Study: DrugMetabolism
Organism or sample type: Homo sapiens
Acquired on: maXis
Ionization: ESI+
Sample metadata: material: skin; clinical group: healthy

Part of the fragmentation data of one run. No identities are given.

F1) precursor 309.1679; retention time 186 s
309.168 999
307.187 137
307.149 60
307.110 97
304.084 73
271.059 68
246.050 102
245.046 95
224.772 62
223.138 59
209.103 79
201.110 71
189.106 82
172.973 59
169.083 71
137.092 73
135.082 57
97.099 59

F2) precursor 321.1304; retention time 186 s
321.133 999
319.178 104
319.119 164
299.112 90
264.078 71
262.162 82
260.101 104
245.104 96
243.061 87
236.108 101
225.113 74
209.110 76
190.093 74
154.076 79
153.095 76
151.082 112
145.016 71
99.040 68

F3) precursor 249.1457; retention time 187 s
249.145 999
247.125 22
237.105 25
232.103 15
216.081 24
206.126 22
197.007 22
192.912 23
191.101 19
190.086 27
189.055 16
187.072 30
183.131 27
183.036 15
165.090 22
151.121 29
121.099 23
107.046 21

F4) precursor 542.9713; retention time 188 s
542.968 134
541.294 184
541.262 121
541.185 290
540.967 118
540.283 159
507.280 118
493.134 115
481.269 128
337.103 999
331.025 128
300.195 112
255.053 118
233.079 137
144.075 115
141.074 134
117.087 109
85.061 118

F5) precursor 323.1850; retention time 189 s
323.181 999
321.169 85
305.184 81
289.177 68
288.171 48
276.106 50
272.179 56
249.149 157
245.121 110
241.059 74
228.106 56
187.078 56
183.100 81
169.049 50
165.092 48
153.089 79
123.037 135
113.020 64

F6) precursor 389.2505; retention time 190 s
389.253 999
387.181 122
373.200 74
337.106 44
333.166 112
317.180 48
309.284 48
287.009 51
272.046 51
267.056 43
255.018 48
233.085 65
228.102 44
212.093 45
191.106 51
162.072 48
150.045 61
95.084 43

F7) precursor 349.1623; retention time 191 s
349.162 999
347.182 155
347.145 117
311.217 43
291.120 40
277.206 46
259.093 48
229.177 37
209.074 42
207.094 36
197.015 43
190.128 40
181.082 68
171.117 36
151.093 41
141.124 41
133.087 36
89.057 34

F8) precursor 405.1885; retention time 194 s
405.187 999
403.169 150
388.211 135
387.205 225
364.918 97
245.132 150
243.125 179
233.082 222
227.126 132
207.052 94
205.071 119
199.093 160
195.103 103
149.050 100
125.093 103
123.043 113
107.082 125
81.067 103

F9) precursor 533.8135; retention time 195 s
532.285 610
531.254 934
517.201 506
505.237 506
498.141 571
487.548 584
428.199 454
376.182 454
369.191 571
323.180 454
321.165 739
213.114 571
177.112 584
166.088 999
153.069 467
137.061 441
133.085 661
95.045 856

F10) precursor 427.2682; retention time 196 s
427.267 999
425.248 136
425.210 148
420.766 38
412.199 41
390.235 35
387.158 34
339.223 40
315.179 44
285.018 38
273.072 42
239.119 38
233.080 36
231.137 63
209.150 36
167.106 35
162.063 34
153.071 33

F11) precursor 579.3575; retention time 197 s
577.340 999
577.293 330
522.330 126
407.211 132
338.108 194
337.103 584
335.179 132
291.194 156
281.141 153
279.158 194
267.152 197
263.128 166
233.075 156
221.139 255
179.063 129
177.110 374
168.105 139
155.097 122

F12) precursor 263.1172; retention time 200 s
263.118 488
261.111 999
247.133 42
245.218 39
241.098 41
221.144 44
203.107 55
199.150 42
189.046 50
183.084 53
180.056 55
175.068 85
170.041 42
161.996 41
157.004 39
127.109 42
119.081 46
116.961 37

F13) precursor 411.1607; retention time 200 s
409.247 960
409.197 999
395.023 223
381.212 223
352.147 223
351.137 814
329.009 246
295.192 246
295.119 261
291.124 653
260.114 246
254.115 277
250.130 377
249.094 284
244.094 238
225.153 231
215.169 315
191.106 377

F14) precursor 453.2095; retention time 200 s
453.206 414
451.266 999
450.249 85
433.244 65
428.704 71
394.238 84
393.220 251
377.199 87
349.181 65
336.192 73
335.184 271
287.087 98
285.069 76
265.144 91
225.109 69
221.041 65
209.072 76
195.137 82

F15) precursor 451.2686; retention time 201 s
451.269 999
449.296 125
449.251 369
449.210 332
431.244 125
393.221 157
377.197 73
336.182 54
335.180 367
335.135 80
333.166 108
309.166 80
307.155 56
291.152 64
249.144 56
235.085 134
217.147 71
157.089 54

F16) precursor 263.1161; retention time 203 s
263.115 329
261.109 999

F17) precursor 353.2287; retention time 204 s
353.231 999
351.212 127
333.208 19
288.202 17
258.104 28
256.010 16
243.122 15
237.143 15
234.119 16
221.079 15
206.970 15
191.085 16
180.100 18
165.064 16
127.073 16
119.076 16
95.042 16
85.101 21

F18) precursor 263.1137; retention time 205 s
261.110 999

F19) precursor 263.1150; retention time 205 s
263.116 290
261.109 999

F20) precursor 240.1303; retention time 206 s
164.076 80
163.073 999
117.087 111
105.029 234

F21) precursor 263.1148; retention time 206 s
263.116 334
261.110 999

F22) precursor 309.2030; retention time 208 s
309.206 999
307.181 243
299.341 74
291.201 132
291.154 120
275.199 139
271.181 102
252.090 86
233.069 76
196.102 88
165.105 74
153.091 72
151.097 69
148.080 90
143.103 74
137.067 76
133.098 69
110.068 67

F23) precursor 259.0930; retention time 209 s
259.093 999
256.266 13
237.118 13
233.095 13
225.880 15
223.128 20
219.135 22
218.105 17
210.073 22
184.070 16
183.114 11
179.013 14
177.052 17
167.103 15
163.073 22
149.091 12
145.083 22

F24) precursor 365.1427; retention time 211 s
363.212 918
363.181 999
313.091 365
295.234 392
267.149 392
243.100 500
233.159 337
222.117 392
221.127 418
195.096 337
194.097 392
166.100 432
163.026 337
152.066 432
142.978 365
123.038 392
100.044 337
99.073 365

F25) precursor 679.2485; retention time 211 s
677.383 171
676.359 85
531.095 72
471.224 75
425.164 83
367.217 91
366.146 215
365.136 999
338.107 123
337.103 745
295.088 67
289.183 70
275.136 91
265.139 67
221.132 153
199.125 72
183.109 77
177.108 91

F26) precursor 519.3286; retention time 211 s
519.327 999
517.316 513
517.277 659
516.314 118
516.251 212
504.270 121
481.250 121
455.196 114
447.202 125
398.064 128
333.205 121
282.207 135
281.169 118
261.102 156
259.099 128
211.084 128
210.087 128
183.097 114

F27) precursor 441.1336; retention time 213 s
439.268 166
439.236 160
439.197 157
438.210 100
425.249 152
424.137 119
423.129 676
309.161 98
287.175 103
287.015 198
285.024 999
269.128 95
268.119 231
233.075 217
229.124 106
156.004 98
147.116 100
139.108 290

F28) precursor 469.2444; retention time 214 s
469.243 999
467.257 558
467.228 397
450.315 108
385.167 97
366.175 119
350.176 94
305.139 114
266.118 117
261.107 397
259.096 219
235.132 108
233.074 150
221.152 105
213.126 111
174.100 114
143.106 122
130.046 100

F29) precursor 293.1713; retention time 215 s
293.174 999
291.164 94
287.120 150
277.220 92
236.133 109
235.126 259
226.954 73
194.124 87
183.094 116
169.119 94
167.025 111
164.155 87
153.082 121
144.095 75
137.092 104
134.071 104
123.039 477
99.076 104

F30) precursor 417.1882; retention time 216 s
417.190 999
415.207 48
387.210 48
380.253 28
369.189 65
359.206 29
351.694 32
262.114 52
261.103 46
233.076 126
229.116 32
227.132 33
213.101 38
207.099 29
191.064 30
149.068 29
121.097 34
120.048 50

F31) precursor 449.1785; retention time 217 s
449.178 999
447.271 50
447.224 37
431.256 21
429.254 33
429.227 23
411.243 17
351.214 25
334.203 19
333.190 16
333.093 43
297.134 13
259.150 15
241.155 14
240.231 18
233.141 13
185.121 14
128.113 18

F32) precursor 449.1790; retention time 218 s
449.179 999
447.241 137
446.317 26
446.267 43
433.274 27
432.316 25
432.241 34
393.084 52
351.212 51
334.111 37
333.164 32
333.108 35
289.140 30
276.200 27
233.115 33
220.181 29
173.130 24
149.057 97

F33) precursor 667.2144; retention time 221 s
665.420 30
354.104 105
353.100 999
338.109 73
337.103 336

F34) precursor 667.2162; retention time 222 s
665.423 56
665.360 59
664.390 35
663.381 33
488.690 35
449.221 50
355.100 37
354.104 178
353.235 54
353.100 999
351.215 38
338.108 85
337.205 40
337.103 385
273.123 30
240.064 33
229.142 33

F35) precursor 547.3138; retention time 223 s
545.341 314
545.300 139
545.265 128
529.310 269
512.302 149
511.299 198
401.218 144
373.221 253
371.261 116
355.204 170
341.198 170
338.110 390
337.105 999
335.189 146
279.096 116
275.131 137
233.075 189
227.128 180

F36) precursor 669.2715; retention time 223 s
669.271 999
667.363 70
667.295 90
610.253 88
609.251 83
513.270 74
496.210 60
435.203 56
383.102 56
379.142 52
355.245 60
355.113 63
353.234 66
353.189 53
353.100 174
337.105 174
227.133 120
191.147 52

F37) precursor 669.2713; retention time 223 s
669.272 999
667.341 131
611.262 47
610.253 126
609.259 219
549.227 75
490.222 42
489.208 51
379.260 32
354.095 68
353.198 31
353.098 462
338.115 90
337.167 47
337.104 681
290.163 29
227.115 31
161.132 30

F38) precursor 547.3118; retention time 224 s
547.307 284
545.306 330
544.268 82
529.303 95
511.287 81
435.233 93
415.235 115
373.238 86
369.225 108
359.206 115
341.186 105
338.109 167
337.108 999
335.180 79
245.131 185
227.127 82
213.106 75
125.094 108

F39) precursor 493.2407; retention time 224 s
493.243 999
491.335 85
491.262 240
490.339 81
490.259 92
388.227 54
337.198 54
334.095 57
334.069 62
321.083 55
245.083 62
226.988 54
188.110 76
151.107 68
143.104 63
133.098 68
111.075 68
99.036 51

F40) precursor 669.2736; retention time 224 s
669.272 999
667.346 59
610.259 72
609.250 198
550.230 55
549.228 78
489.210 28
365.138 38
354.104 98
353.100 723
341.166 29
338.194 38
338.110 183
337.200 80
337.104 661
336.223 42
313.118 30
227.141 71

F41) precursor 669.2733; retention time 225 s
669.273 999
667.329 38
666.441 53
654.294 30
610.260 77
609.253 203
549.230 54
525.089 28
489.214 42
429.193 52
373.201 26
365.147 28
354.100 34
353.096 236
351.174 34
337.104 267
335.182 31
227.153 41

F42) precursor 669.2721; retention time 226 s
669.273 999
667.333 123
666.438 69
610.252 63
609.261 191
550.238 63
549.226 129
505.313 38
489.198 37
437.211 43
365.145 43
353.204 37
338.110 60
337.115 36
313.110 32
274.266 37
247.143 34
245.132 47

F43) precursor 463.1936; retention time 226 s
463.196 999
461.296 82
461.247 120
460.290 29
445.297 45
429.266 46
353.656 27
347.112 63
267.167 29
261.106 62
226.101 29
209.116 27
208.078 31
192.083 30
167.071 34
149.057 25
139.071 43
131.087 27

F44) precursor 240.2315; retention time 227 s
240.232 999
227.118 38
223.066 31
219.818 46
218.075 34
209.073 40
207.176 30
207.076 26
198.216 37
183.170 27
165.073 34
164.073 52
163.073 286
137.916 33
117.090 38
106.036 40
105.030 81
81.063 52

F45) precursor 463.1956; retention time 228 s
463.193 999
461.288 117
461.258 86
461.216 40
460.336 60
460.274 41
443.266 25
419.201 26
375.136 20
371.216 29
347.113 44
289.187 21
279.183 22
253.139 19
245.118 18
199.062 22
140.086 23
127.042 18

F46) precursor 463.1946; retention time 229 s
463.195 999
461.268 103
460.326 74
460.277 44
412.704 33
387.244 28
353.412 28
347.117 50
333.693 28
311.031 29
233.076 34
226.214 29
211.171 27
209.123 39
183.106 42
175.107 28
157.085 33
95.082 29

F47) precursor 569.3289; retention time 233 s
569.329 999
567.356 97
567.317 181
567.277 128
566.373 115
551.297 71
472.051 52
409.212 52
337.102 60
333.211 65
320.170 60
283.213 63
274.174 52
269.133 71
227.131 84
151.108 56
151.072 74
111.124 56

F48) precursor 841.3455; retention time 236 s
841.345 999
784.355 19
783.331 29
782.332 107
781.324 171
722.318 45
721.291 61
603.214 28
601.258 31
581.312 19
564.657 19
452.719 20
399.223 26
339.200 32
279.172 19
209.078 19
193.085 28
181.093 24

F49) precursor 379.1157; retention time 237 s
379.112 999
377.237 124
377.189 49
361.219 35
356.966 35
353.271 48
347.177 36
341.170 46
321.163 48
265.116 40
261.104 39
247.134 55
183.118 50
183.055 39
175.108 85
161.133 36
149.043 36
81.063 48

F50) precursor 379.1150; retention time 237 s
379.113 999
377.228 258
377.186 124
367.708 137
336.116 89
326.222 117
313.203 96
301.168 89
293.196 93
275.129 93
245.060 89
238.061 113
219.048 127
207.142 103
207.067 103
169.098 124
124.113 100
89.060 137

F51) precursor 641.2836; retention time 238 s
641.284 999
639.407 69
639.341 144
624.373 40
607.314 33
596.346 36
471.185 69
469.252 33
454.181 41
453.178 187
451.228 35
365.135 32
333.200 59
325.165 37
294.174 33
263.078 121
228.132 64
227.128 174

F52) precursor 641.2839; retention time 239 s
641.280 999
639.331 244
638.354 87
531.218 59
471.191 82
461.232 98
454.179 186
453.249 64
453.174 204
365.137 61
337.099 109
301.087 61
245.066 61
227.126 117
227.057 141
149.058 61
114.101 66
111.039 59

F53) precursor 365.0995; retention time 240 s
365.101 999
363.269 40
363.209 68
353.651 55
348.102 43
314.215 38
305.010 43
287.163 45
273.181 65
243.100 54
235.086 37
233.071 41
211.093 71
181.985 47
180.987 197
163.127 41
158.140 37
99.076 36

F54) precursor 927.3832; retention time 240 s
927.382 999
925.520 26
924.505 22
924.423 22
868.351 63
867.447 20
867.357 150
808.342 22
807.414 22
807.344 119
747.333 22
687.289 31
628.276 25
620.351 20
491.303 19
461.270 25
425.232 24
374.260 26

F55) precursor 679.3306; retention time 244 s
679.323 690
677.448 171
677.368 122
385.172 83
381.131 274
377.253 84
367.237 78
367.130 110
366.143 281
365.226 72
365.193 87
365.139 999
363.205 98
338.110 109
337.106 396
336.230 83
335.220 298
275.057 90

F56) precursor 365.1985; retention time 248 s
365.198 999
363.210 204
363.121 159
359.146 313
348.259 144
346.244 199
341.128 184
296.287 129
283.131 154
269.139 124
249.148 164
243.098 174
227.059 119
163.077 159
154.929 139
139.100 124
136.077 174
95.084 129

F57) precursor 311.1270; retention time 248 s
311.128 999
309.235 135
309.198 96
309.131 55
295.226 238
293.212 85
292.202 99
277.214 167
249.219 218
231.207 85
195.124 73
175.100 59
142.936 348
141.124 67
127.076 83
125.091 59
121.097 106
91.055 85

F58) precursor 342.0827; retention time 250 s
342.082 148
340.116 45
285.025 92
284.030 99
283.026 822
267.018 49
266.018 33
265.013 112
238.998 182
226.992 34
212.983 59
200.980 34
163.075 95
150.059 97
149.058 999
106.032 47
105.029 837

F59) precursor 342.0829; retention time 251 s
342.080 202
340.255 53
340.114 135
285.027 128
284.029 110
283.025 851
267.015 75
265.014 137
238.998 238
220.986 70
212.985 85
200.978 47
182.974 77
163.073 160
150.058 97
149.057 999
106.031 60
105.029 887

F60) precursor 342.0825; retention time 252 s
342.080 258
340.256 205
340.118 142
284.028 230
283.027 846
281.257 108
268.012 97
267.018 136
265.018 289
245.021 94
239.000 180
212.984 111
194.974 133
173.113 108
163.072 932
149.057 999
123.112 92
105.028 710

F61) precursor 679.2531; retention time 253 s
677.437 146
677.383 66
367.201 40
367.139 87
366.143 334
365.228 63
365.135 999
363.213 36
363.122 107
338.110 199
337.104 632
263.236 33

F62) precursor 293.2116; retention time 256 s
293.214 999
290.171 54
285.166 66
277.211 62
275.201 208
260.151 69
237.073 62
221.141 79
221.063 54
214.995 62
205.097 54
179.812 56
179.141 62
167.109 88
152.982 54
151.107 169
137.091 56
121.063 53

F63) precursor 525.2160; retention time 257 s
525.210 999
523.359 65
523.305 103
522.340 88
522.240 58
509.337 49
409.125 39
397.753 37
393.181 50
371.671 35
333.061 49
306.105 38
305.108 67
262.115 41
175.137 35
175.112 45
155.106 39
144.077 43

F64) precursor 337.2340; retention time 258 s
337.235 999
335.221 68

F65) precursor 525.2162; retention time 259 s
525.211 999
523.336 60
523.280 118
523.201 85
522.358 55
509.325 63
491.376 52
469.298 77
410.169 66
409.126 63
337.216 52
319.221 54
274.128 51
261.109 126
219.226 49
165.086 52
157.080 73
133.091 63

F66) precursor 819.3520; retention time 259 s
819.352 999
817.534 80
817.446 134
817.402 84
775.482 70
762.456 64
759.332 228
693.099 64
614.662 66
545.223 64
511.323 66
508.281 78
505.287 68
421.315 68
375.201 86
229.165 78
183.099 132
171.096 90

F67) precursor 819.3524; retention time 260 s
819.360 999
817.506 154
816.479 115
816.412 100
760.322 100
759.336 141
683.784 95
660.812 85
617.749 87
558.758 92
510.297 95
509.305 131
505.314 128
501.282 90
442.682 102
318.196 100
265.158 90
131.084 87

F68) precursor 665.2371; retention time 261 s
663.419 86
663.374 46
662.432 54
662.357 33
353.133 48
352.124 206
351.121 999
338.106 229
337.105 650

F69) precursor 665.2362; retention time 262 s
663.424 77
663.387 40
662.390 31
661.899 31
353.136 35
352.121 218
351.121 999
339.122 31
338.106 157
337.105 844

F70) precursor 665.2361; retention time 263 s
663.419 480
663.341 84
662.395 116
661.426 69
642.386 84
632.253 68
623.360 108
366.169 63
357.141 61
353.230 88
351.121 539
338.111 85
337.104 999
335.217 76
334.202 66
227.131 80
210.112 60
210.084 64

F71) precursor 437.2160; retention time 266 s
437.215 999
435.315 343
435.269 201
435.228 280
435.183 84
406.162 104
381.316 81
339.171 92
323.308 76
320.225 107
315.145 97
247.231 86
209.125 81
193.122 147
169.085 114
151.108 89
151.013 92
135.077 79

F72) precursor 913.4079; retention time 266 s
913.406 999
911.566 95
911.475 170
910.514 150
909.482 182
853.379 294
766.800 110
662.296 98
581.377 133
562.355 110
439.335 118
415.215 101
337.212 136
329.167 130
254.161 101
213.117 118
163.051 98
90.051 104

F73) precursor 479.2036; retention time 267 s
479.204 999
477.297 132
468.372 25
441.381 43
441.333 26
429.320 25
355.198 31
321.227 34
319.224 25
295.230 34
291.192 28
251.185 26
217.202 25
187.124 29
171.104 28
163.147 34
99.044 31
98.090 26

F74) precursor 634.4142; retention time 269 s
632.868 100
632.394 90
631.383 110
631.336 59
472.349 44
455.358 138
454.356 289
401.277 39
366.145 146
365.135 999
362.124 39
300.294 45
287.150 40
282.702 41
232.013 36
211.129 40
154.082 64
142.082 68
